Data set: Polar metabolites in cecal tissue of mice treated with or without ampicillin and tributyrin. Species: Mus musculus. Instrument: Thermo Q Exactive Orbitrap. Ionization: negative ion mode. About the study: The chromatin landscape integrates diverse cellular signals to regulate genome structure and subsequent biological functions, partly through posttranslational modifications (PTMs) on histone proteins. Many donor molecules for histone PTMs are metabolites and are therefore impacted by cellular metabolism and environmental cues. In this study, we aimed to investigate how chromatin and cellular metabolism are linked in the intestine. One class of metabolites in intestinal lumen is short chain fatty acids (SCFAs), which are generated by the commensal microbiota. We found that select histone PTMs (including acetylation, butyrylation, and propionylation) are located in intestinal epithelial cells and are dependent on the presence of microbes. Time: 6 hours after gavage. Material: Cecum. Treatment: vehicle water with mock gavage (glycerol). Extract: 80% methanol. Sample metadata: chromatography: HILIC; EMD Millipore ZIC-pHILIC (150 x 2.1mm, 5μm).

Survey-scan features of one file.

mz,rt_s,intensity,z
111.009,493,1.6e5,-
61.054,493,3.6e4,-
61.024,493,3.2e4,-
152.046,493,3.2e4,-
122.036,495,1.6e5,-
177.040,495,6.8e4,-
163.018,495,6.2e4,-
204.067,495,4.5e4,-
164.083,495,3.6e4,-
379.100,495,3.6e4,-
191.057,495,3.1e4,-
212.094,495,2.8e4,-
102.056,496,2.8e5,-
60.978,496,1.5e5,-
217.119,496,4.2e4,-
131.071,496,3.4e4,-
185.013,496,3.4e4,-
451.307,497,3.8e4,1
71.014,498,2.4e5,-
93.009,498,7.4e4,-
116.025,498,5.3e4,-
97.041,498,5.0e4,-
172.987,498,4.1e4,-
160.052,498,3.9e4,-
202.073,498,3.4e4,-
151.051,498,3.0e4,-
708.340,499,4.8e4,1
111.009,500,1.7e5,-
136.028,500,8.6e4,-
94.005,500,4.0e4,-
164.072,500,3.1e4,-
101.025,502,2.2e5,-
121.030,502,1.2e5,-
293.052,502,1.1e5,-
72.993,502,1.0e5,-
170.997,502,9.2e4,-
294.993,502,8.8e4,-
157.013,502,8.5e4,-
203.019,502,7.1e4,-
346.119,502,4.7e4,-
